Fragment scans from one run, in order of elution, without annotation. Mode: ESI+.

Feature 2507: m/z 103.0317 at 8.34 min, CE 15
79.491:100 83.676:56

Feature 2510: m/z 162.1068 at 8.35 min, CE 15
60.072:2 60.075:6 71.975:1 80.947:3 85.021:11 86.034:1 102.084:28 103.031:38 103.086:2 104.035:6 105.946:1 141.998:1 144.930:1 162.107:100

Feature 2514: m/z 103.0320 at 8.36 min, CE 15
59.073:100

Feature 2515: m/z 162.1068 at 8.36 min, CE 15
59.065:3 60.073:5 85.021:24 86.119:1 102.084:29 103.032:31 103.077:2 104.034:1 105.035:1 120.095:3 162.107:100

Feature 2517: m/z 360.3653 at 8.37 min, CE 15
65.033:1 91.047:18 92.050:1 125.938:1 268.299:57 269.302:9 345.041:1 360.366:100

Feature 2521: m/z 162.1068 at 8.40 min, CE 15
60.075:9 85.021:14 85.061:2 85.085:2 102.084:35 103.032:40 103.088:2 125.089:2 162.107:100

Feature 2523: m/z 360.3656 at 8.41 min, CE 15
91.048:10 119.082:1 198.191:2 226.212:1 231.180:1 268.299:42 268.889:2 269.301:8 270.301:1 270.312:1 271.305:1 275.188:1 290.008:1 305.154:2 338.660:1 360.366:100

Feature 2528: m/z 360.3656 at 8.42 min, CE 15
91.047:19 155.054:2 268.298:53 268.784:2 269.302:5 360.367:100

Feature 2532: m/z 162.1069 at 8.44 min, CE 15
85.019:9 85.023:12 102.086:32 103.031:74 103.072:5 103.090:16 103.105:14 109.068:5 117.047:10 120.097:6 150.016:5 162.109:100

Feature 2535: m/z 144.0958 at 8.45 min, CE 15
72.075:53 84.073:88 112.107:15 144.098:100

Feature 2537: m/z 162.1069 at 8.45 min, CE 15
58.056:6 59.065:4 60.075:18 85.021:10 102.084:62 103.033:53 103.088:8 104.036:14 134.043:9 136.069:16 162.108:100

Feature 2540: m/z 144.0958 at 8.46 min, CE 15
112.105:90 144.097:100

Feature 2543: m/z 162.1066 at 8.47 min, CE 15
60.073:13 85.015:10 85.022:14 87.026:7 102.084:51 162.107:100

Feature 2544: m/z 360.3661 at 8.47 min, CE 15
91.047:15 134.098:1 161.066:1 179.097:1 186.798:2 268.297:55 268.951:2 269.303:15 270.306:2 270.314:2 360.366:100

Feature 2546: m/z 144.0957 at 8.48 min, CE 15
91.047:50 103.945:53 112.105:100 144.095:76

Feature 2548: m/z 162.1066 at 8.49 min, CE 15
85.021:28 102.083:14 103.031:40 103.035:10 108.040:8 162.106:41 162.109:100

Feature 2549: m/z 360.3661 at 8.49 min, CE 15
91.047:8 119.079:1 196.070:1 203.109:2 265.135:2 268.271:1 268.299:44 269.301:9 305.162:2 309.760:1 312.799:1 360.366:100

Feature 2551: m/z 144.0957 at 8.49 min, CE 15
72.072:65 84.074:100 112.105:85 144.095:75

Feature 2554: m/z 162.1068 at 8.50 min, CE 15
58.058:5 85.020:17 85.025:11 102.085:24 103.032:89 121.083:11 162.107:100

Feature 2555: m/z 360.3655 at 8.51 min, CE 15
91.047:15 92.049:2 165.986:1 195.086:1 268.299:41 269.218:1 269.302:6 270.241:1 270.310:1 273.112:1 360.366:100

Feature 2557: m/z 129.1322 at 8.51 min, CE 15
84.075:98 112.101:28 112.106:100 117.050:87

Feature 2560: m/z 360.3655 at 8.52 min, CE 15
91.047:10 196.067:1 222.135:1 254.244:1 268.298:40 269.301:7 270.235:1 270.305:2 347.316:1 360.366:100

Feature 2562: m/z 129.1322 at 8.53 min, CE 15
112.106:100 112.506:9

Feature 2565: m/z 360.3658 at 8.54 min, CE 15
55.045:1 58.058:1 91.047:25 92.050:2 157.082:3 163.080:1 191.221:1 258.773:4 268.299:45 268.898:1 269.301:13 270.312:2 288.178:1 290.102:1 306.323:2 328.974:1 337.157:1 360.366:100

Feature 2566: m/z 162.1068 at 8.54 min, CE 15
102.085:100 103.032:35 120.092:35 162.107:72

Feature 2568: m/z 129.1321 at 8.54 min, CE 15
85.071:38 112.101:100

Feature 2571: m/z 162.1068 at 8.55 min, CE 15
85.019:24 103.033:35 137.050:13 160.016:19 162.108:100

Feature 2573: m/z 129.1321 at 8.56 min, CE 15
84.075:100 84.719:43 98.088:75 112.106:78

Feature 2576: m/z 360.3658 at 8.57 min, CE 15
91.047:19 92.050:3 167.068:1 194.210:2 250.826:2 268.299:69 269.303:14 270.302:1 296.138:2 341.147:2 342.981:2 360.366:100

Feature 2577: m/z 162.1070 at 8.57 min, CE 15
82.990:32 85.017:17 102.082:45 103.033:24 103.080:15 124.082:19 158.106:20 162.107:100

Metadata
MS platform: Waters SYNAPT G2-S
